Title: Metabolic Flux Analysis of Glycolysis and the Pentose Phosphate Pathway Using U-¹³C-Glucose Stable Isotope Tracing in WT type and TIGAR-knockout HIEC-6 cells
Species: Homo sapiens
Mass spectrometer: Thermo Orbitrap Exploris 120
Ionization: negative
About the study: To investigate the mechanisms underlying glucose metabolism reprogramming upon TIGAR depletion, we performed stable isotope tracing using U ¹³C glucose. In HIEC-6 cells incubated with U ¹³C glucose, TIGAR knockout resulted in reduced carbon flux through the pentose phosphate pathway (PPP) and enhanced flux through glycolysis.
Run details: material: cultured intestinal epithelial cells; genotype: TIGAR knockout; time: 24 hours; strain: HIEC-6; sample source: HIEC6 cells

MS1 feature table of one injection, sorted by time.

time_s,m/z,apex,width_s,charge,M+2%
283,87.009,2.5e5,2,-,-
284,343.123,1.9e6,2,1,-
284,199.072,1.1e6,1,-,-
284,572.271,4.1e5,1,-,-
284,462.108,3.5e5,2,-,-
284,377.061,3.1e5,1,-,-
284,402.087,2.1e5,1,-,-
284,180.078,1.7e6,1,-,-
284,236.971,1.2e6,4,-,-
284,274.058,4.5e5,5,-,-
284,320.084,4.4e5,2,-,-
284,160.062,2.7e5,2,-,-
284,537.190,9.8e5,4,-,-
284,238.081,6.1e5,2,-,-
284,619.193,4.7e5,2,-,-
284,286.124,4.4e5,2,-,-
284,280.104,3.1e5,3,-,-
284,701.196,2.1e5,1,-,-
285,344.157,2.6e5,2,-,-
285,511.107,2.5e5,2,-,-
285,101.061,2.4e5,4,-,-
285,116.072,2.4e5,1,-,-
285,171.078,2.3e5,4,-,-
285,155.083,4.7e5,2,-,-
285,699.243,3.8e5,3,-,-
285,471.161,3.7e5,3,-,-
285,493.117,3.1e5,4,-,-
285,776.278,3.0e5,3,-,-
285,891.264,2.5e5,3,-,-
285,82.030,2.1e5,2,-,-
285,145.062,1.8e6,3,-,-
285,280.003,1.4e6,3,-,-
285,128.035,1.1e6,3,-,-
285,254.024,9.2e5,2,-,-
285,933.363,7.1e5,2,1,-
285,729.212,6.5e5,2,1,-
285,779.293,5.9e5,2,-,-
285,298.014,4.2e5,2,-,-
285,113.072,4.1e5,2,-,-
285,434.072,2.9e5,2,-,-
285,624.263,2.8e5,3,-,-
286,460.155,1.3e6,4,1,-
286,856.328,1.2e6,2,1,-
286,433.205,9.0e5,2,-,-
286,659.193,8.8e5,2,-,-
286,763.331,8.3e5,2,-,-
286,255.233,8.1e5,52,-,-
286,379.149,7.5e5,2,-,-
286,334.035,7.1e5,5,-,-
286,199.085,7.0e5,3,-,-
286,242.115,6.8e5,2,-,-
286,785.312,5.8e5,2,-,-
286,862.348,5.7e5,2,-,-
286,237.091,4.6e5,2,-,-
286,215.884,4.5e5,2,-,-
286,385.169,3.5e5,2,-,-
286,120.032,3.3e5,23,-,-
286,216.313,3.3e5,4,-,-
286,607.157,3.2e5,3,-,-
286,83.061,2.7e5,2,-,-
286,655.171,2.7e5,2,-,-
286,100.933,2.5e5,2,-,-
286,710.249,2.5e5,3,-,-
286,542.158,2.4e5,3,-,-
286,343.979,2.4e5,1,-,-
286,982.396,2.1e5,2,-,-
286,383.169,1.6e6,2,-,-
286,757.311,1.1e6,2,1,-
286,490.122,4.6e5,2,-,-
286,728.213,4.4e5,3,-,-
286,260.116,3.7e5,2,-,-
286,216.315,3.3e5,3,-,-
286,235.979,2.9e5,2,-,-
286,607.150,2.7e5,2,-,-
286,333.043,2.0e5,5,-,-
286,623.260,1.2e6,3,-,-
286,258.110,9.2e5,2,-,-
286,132.900,2.5e5,3,-,-
286,657.198,1.7e6,2,1,-
286,484.097,1.4e6,2,-,-
286,203.082,8.5e5,2,-,-
286,333.038,8.1e5,5,-,-
286,100.934,5.5e5,3,-,-
286,238.977,4.9e5,3,-,-
286,654.176,4.8e5,3,-,-
286,538.194,3.7e5,1,-,-
286,236.013,3.3e5,2,-,-
286,780.296,3.1e5,2,-,-
286,128.055,2.8e5,4,-,-
286,156.945,2.5e5,4,-,-
286,252.008,2.5e5,1,-,-
286,116.072,2.2e5,6,-,-
287,466.175,5.8e5,3,-,-
287,641.091,2.1e5,77,-,-
287,490.129,1.1e6,2,1,51
287,343.123,4.3e5,2,-,-
287,380.105,3.6e5,6,-,-
287,570.255,1.6e6,2,1,-
287,168.989,5.0e5,24,-,-
287,558.215,4.1e5,2,-,-
287,356.017,2.1e5,2,-,-
288,332.040,1.4e6,7,-,-
288,402.087,2.3e5,2,-,-
288,572.271,2.2e5,1,-,-
288,99.926,4.7e5,12,-,-
288,389.126,3.3e5,2,-,-
288,462.108,2.4e5,2,-,-
288,416.145,2.2e5,2,-,-
288,192.911,5.1e5,1,-,-
288,238.913,2.2e5,11,-,-
289,203.023,2.5e5,1,-,-
289,74.025,2.4e5,2,-,-
289,399.980,3.1e5,15,-,-
290,118.927,4.2e5,10,-,-
290,192.911,8.3e5,2,-,-
290,286.105,2.5e5,3,-,-
290,136.892,1.1e6,8,-,-
290,253.086,9.5e5,2,1,7
290,114.934,7.1e5,4,-,-
290,117.929,1.6e6,4,-,-
290,335.090,4.9e5,2,-,-
290,209.060,4.6e5,3,1,-
291,192.911,8.0e5,9,-,-
291,203.023,2.3e5,3,-,-
291,191.984,7.3e5,20,-,-
291,387.026,3.2e5,15,-,-
292,168.989,4.1e5,3,-,-
292,74.025,2.1e5,6,-,-
292,158.939,1.8e6,2,-,-
293,223.020,4.0e5,15,-,-
293,116.972,4.1e5,2,-,-
293,305.023,5.0e5,14,-,-
293,114.934,6.8e5,2,-,-
294,481.983,4.8e5,14,-,-
294,480.985,3.4e5,14,-,-
294,190.986,2.9e5,24,-,-
295,168.989,4.0e5,1,-,-
295,191.984,6.6e5,4,-,-
295,135.895,4.3e5,8,-,-
295,398.982,2.2e5,14,-,-
295,136.892,1.1e6,4,-,-
295,131.035,2.3e5,2,-,-
295,114.934,6.9e5,3,-,-
295,317.977,3.2e5,16,-,-
295,203.023,2.5e5,1,-,-
296,176.895,4.7e5,4,-,-
296,193.065,4.2e5,3,1,-
297,203.023,2.6e5,3,1,-
297,238.969,2.5e5,31,-,-
297,158.939,1.9e6,2,-,-
297,114.934,6.5e5,3,-,-
297,286.060,5.7e5,3,1,8
297,168.025,3.3e5,2,-,-
298,292.080,7.8e5,2,-,-
298,168.989,4.4e5,5,-,-
298,166.018,2.6e5,3,-,-
298,92.034,2.3e5,5,-,-
299,236.971,1.5e6,16,-,-
299,118.927,3.7e5,4,-,-
299,191.984,6.4e5,3,-,-
300,116.972,4.3e5,2,-,-
300,136.892,1.3e6,5,-,-
300,203.023,3.3e5,2,-,-
301,192.911,8.3e5,3,-,-
302,117.929,1.5e6,11,-,-
302,191.984,6.2e5,2,-,-
302,304.979,4.7e5,31,-,-
302,168.989,4.7e5,4,-,-
302,136.892,1.6e6,2,-,-
302,236.953,1.1e6,21,-,-
302,114.934,7.0e5,3,-,-
302,118.927,4.2e5,8,-,-
302,92.034,2.3e5,4,-,-
302,140.012,8.7e5,1,-,-
302,316.024,2.2e5,3,-,-
302,415.195,2.2e5,3,1,-
303,201.071,4.3e5,4,1,10
303,330.987,3.6e5,3,-,-
303,277.953,3.2e5,2,-,-
303,266.909,2.1e5,4,-,-
303,158.939,2.0e6,4,-,-
303,316.984,1.5e6,2,1,4
303,451.086,1.3e6,2,1,4
303,140.012,1.1e6,1,-,-
303,299.026,9.9e5,2,1,-
303,568.205,8.1e5,2,1,7
303,454.096,6.4e5,2,1,-
303,314.974,6.0e5,2,1,-
303,152.996,6.0e5,2,-,-
303,78.959,4.9e5,3,-,-
303,311.979,3.9e5,2,-,-
303,533.089,2.5e5,2,-,-
303,521.998,2.4e5,2,-,-
303,302.036,2.2e5,2,-,-
303,117.929,1.2e6,2,-,-
303,296.052,8.8e5,3,1,-
303,135.895,5.7e5,8,-,-
303,378.055,2.3e5,3,-,-
303,571.215,2.1e5,2,-,-
303,352.969,2.1e5,3,-,-
303,556.165,2.1e5,2,1,-
303,299.062,2.1e5,3,-,-
303,351.971,2.0e5,3,-,-
303,284.920,2.9e5,3,-,-
304,313.135,2.1e5,2,-,-
304,136.892,1.5e6,2,-,-
304,176.895,7.3e5,4,-,-
304,135.895,5.9e5,4,-,-
304,196.903,3.8e5,31,-,-
305,192.911,9.6e5,14,-,-
305,117.929,1.5e6,14,1,-
305,114.934,6.6e5,3,-,-
305,114.949,3.4e5,6,-,-
305,177.903,3.0e5,30,-,-
305,201.026,1.8e6,18,-,-
306,190.986,2.4e5,2,-,-
306,168.989,4.2e5,3,-,-
307,480.985,2.5e5,8,-,-
307,236.971,1.5e6,15,-,-
307,481.983,3.5e5,13,-,-
307,137.892,2.1e5,3,-,-
308,195.906,1.9e6,1,-,-
308,191.984,7.0e5,3,-,-
308,135.895,5.6e5,2,-,-
308,116.972,3.5e5,1,-,-
308,201.026,2.0e6,13,-,-
308,114.934,6.1e5,2,-,-
308,168.989,4.6e5,2,-,-
308,190.986,2.4e5,12,-,-
308,399.980,2.3e5,13,-,-
309,270.003,2.8e5,30,-,-
309,202.026,2.8e5,31,-,-
309,283.029,2.2e5,12,-,-
310,191.984,6.4e5,2,-,-
310,217.003,4.8e5,48,-,-
310,168.989,4.1e5,2,1,-
310,211.929,2.3e5,9,-,-
310,116.972,3.7e5,4,-,-
311,114.934,6.2e5,2,-,-
311,118.927,3.7e5,2,-,-
311,135.895,5.6e5,2,-,-
311,203.023,3.3e5,5,-,-
311,216.981,2.5e5,3,-,-
311,158.939,1.6e6,1,-,-
312,168.989,4.6e5,2,-,-
312,114.934,6.9e5,2,-,-
312,118.927,4.0e5,2,-,-
312,196.910,2.5e5,30,-,-
312,362.994,3.5e5,3,-,-
312,272.089,2.7e5,3,1,-
312,311.093,2.6e5,3,-,-
313,308.083,1.9e6,3,1,4
313,328.059,7.0e5,3,1,-
313,191.984,6.3e5,3,-,-
313,310.090,6.2e5,2,-,-
313,361.996,3.7e5,3,1,41
313,330.065,2.6e5,3,1,-
313,135.895,5.5e5,2,-,-
313,114.949,3.3e5,5,-,-
313,350.040,2.7e5,3,1,-
313,114.934,6.8e5,6,-,-
313,78.959,4.1e5,3,-,-
313,161.046,3.4e5,2,-,-
313,316.890,3.1e5,4,1,-
313,165.059,2.9e5,2,-,-
314,238.913,2.8e5,5,-,-
314,163.052,2.4e5,2,-,-
314,669.134,4.7e5,2,1,-
314,674.151,3.4e5,2,1,-
314,214.859,2.5e5,7,-,-
314,191.984,6.5e5,6,-,-
314,176.895,6.6e5,13,-,-
314,294.831,2.5e5,12,-,-
315,168.989,4.4e5,2,-,-
316,192.911,7.8e5,4,-,-
316,214.859,2.3e5,4,-,-
316,196.904,2.5e5,9,-,-
317,689.101,3.4e5,2,1,-
317,572.069,2.3e5,2,-,-
318,667.119,2.1e6,3,1,6
318,672.136,1.6e6,3,1,-
318,117.929,1.1e6,1,-,-
318,540.054,8.5e5,3,1,11
318,567.053,3.5e5,2,1,-
318,694.118,2.3e5,2,1,-
318,148.052,1.7e6,1,-,-
318,549.084,3.5e5,2,-,-
318,544.067,2.7e5,3,-,-
318,184.969,2.1e5,4,-,-
318,318.077,3.9e5,4,-,-
318,662.102,3.6e5,3,1,-
318,316.024,3.3e5,5,-,-
318,139.981,8.5e5,1,-,-
318,132.049,8.2e5,1,-,-
318,98.939,6.1e5,1,-,-
318,322.072,2.9e5,2,-,-
318,309.076,2.8e5,2,-,-
318,331.024,2.4e5,2,-,-
319,131.045,1.8e6,1,-,-
319,217.967,4.7e5,1,-,-
319,200.986,4.2e5,1,-,-
319,406.002,2.9e5,3,-,-
319,836.154,2.8e5,2,1,49
319,231.099,1.4e6,2,-,-
319,159.939,3.8e5,30,-,-
319,342.080,3.1e5,3,-,-
319,303.084,2.8e5,1,-,-
319,841.170,2.2e5,3,-,-
319,225.966,2.2e5,3,-,-
319,85.029,2.0e5,3,-,-
319,246.971,1.1e6,3,-,-
319,243.976,1.1e6,3,1,-
319,166.960,1.0e6,2,1,-
319,86.954,9.8e5,3,-,-
319,169.974,9.0e5,1,-,-
319,102.932,8.6e5,3,-,-
319,231.974,7.4e5,3,-,-
319,116.921,5.8e5,3,-,-
319,193.026,5.3e5,2,-,-
319,225.981,5.1e5,3,-,-
319,354.030,5.0e5,3,-,-
319,163.966,4.8e5,2,-,-
319,138.949,4.7e5,3,-,-
319,188.984,4.7e5,3,-,-
319,168.967,4.2e5,3,-,-
319,232.977,4.0e5,2,-,-
319,264.991,3.7e5,4,-,-
319,308.099,3.1e5,3,-,-
319,142.991,2.9e5,2,-,-
319,218.971,2.9e5,3,-,-
319,244.974,2.9e5,3,-,-
319,355.027,2.7e5,2,-,-
319,178.844,2.5e5,5,-,-
319,172.041,2.5e5,3,-,-
319,129.019,2.3e5,2,-,-
319,323.108,2.3e5,2,-,-
319,356.037,2.3e5,2,-,-
319,113.926,2.1e5,4,-,-
319,122.974,2.1e5,2,-,-
319,310.105,2.1e5,1,-,-
319,363.058,2.1e5,4,-,-
319,229.967,2.0e6,3,1,-
319,133.052,2.0e6,2,-,-
319,249.985,1.7e6,3,-,-
319,201.071,1.7e6,3,1,8
319,98.939,1.6e6,2,-,-
319,191.020,1.6e6,3,-,-
319,168.970,1.5e6,3,-,-
319,215.961,1.4e6,2,1,-
319,84.939,1.3e6,3,-,-
319,106.069,1.2e6,2,-,-
319,201.981,1.2e6,3,1,-
319,168.028,1.2e6,4,-,-
319,352.023,1.1e6,2,1,13
319,140.984,1.0e6,3,-,-
319,250.988,9.6e5,3,-,-
319,187.981,9.5e5,2,-,-
319,261.987,9.1e5,3,-,-
319,262.985,8.9e5,3,1,-
319,98.025,8.8e5,3,1,-
319,217.967,7.5e5,2,-,-
319,248.978,6.5e5,2,1,23
319,170.034,5.5e5,3,-,-
319,195.051,4.6e5,3,-,-
319,314.119,4.2e5,2,-,-
319,323.949,4.1e5,2,-,-
319,132.923,3.8e5,3,-,-
319,216.099,3.5e5,5,-,-
319,322.105,3.4e5,3,-,-
319,198.958,3.4e5,3,-,-
319,140.981,2.8e5,2,-,-
319,121.970,2.8e5,2,-,-
319,204.991,2.6e5,2,-,-
319,354.036,2.6e5,2,-,-
319,332.850,2.2e5,2,-,-
319,205.995,2.1e5,3,-,-
319,230.967,2.0e5,3,-,-
320,203.087,1.7e6,3,-,-
320,319.094,1.6e6,3,-,-
320,186.978,1.6e6,2,-,-
320,181.976,1.6e6,3,1,-
320,350.016,1.1e6,2,1,-
320,339.070,1.1e6,2,1,-
320,349.019,1.0e6,2,1,46
320,166.964,9.6e5,3,1,-
320,351.025,9.5e5,2,1,33
320,320.098,9.0e5,3,-,-
320,371.998,7.0e5,2,-,-
320,203.988,6.0e5,3,1,-
320,103.949,5.1e5,2,-,-
320,141.988,4.8e5,3,-,-
320,374.005,4.6e5,3,-,-
320,373.008,4.1e5,3,1,35
320,209.950,3.9e5,3,-,-
320,353.032,3.9e5,2,-,-
320,137.965,3.9e5,3,-,-
320,114.949,3.8e5,12,-,-
320,263.993,3.8e5,3,-,-
320,263.982,3.6e5,3,-,-
320,540.036,3.2e5,2,-,-
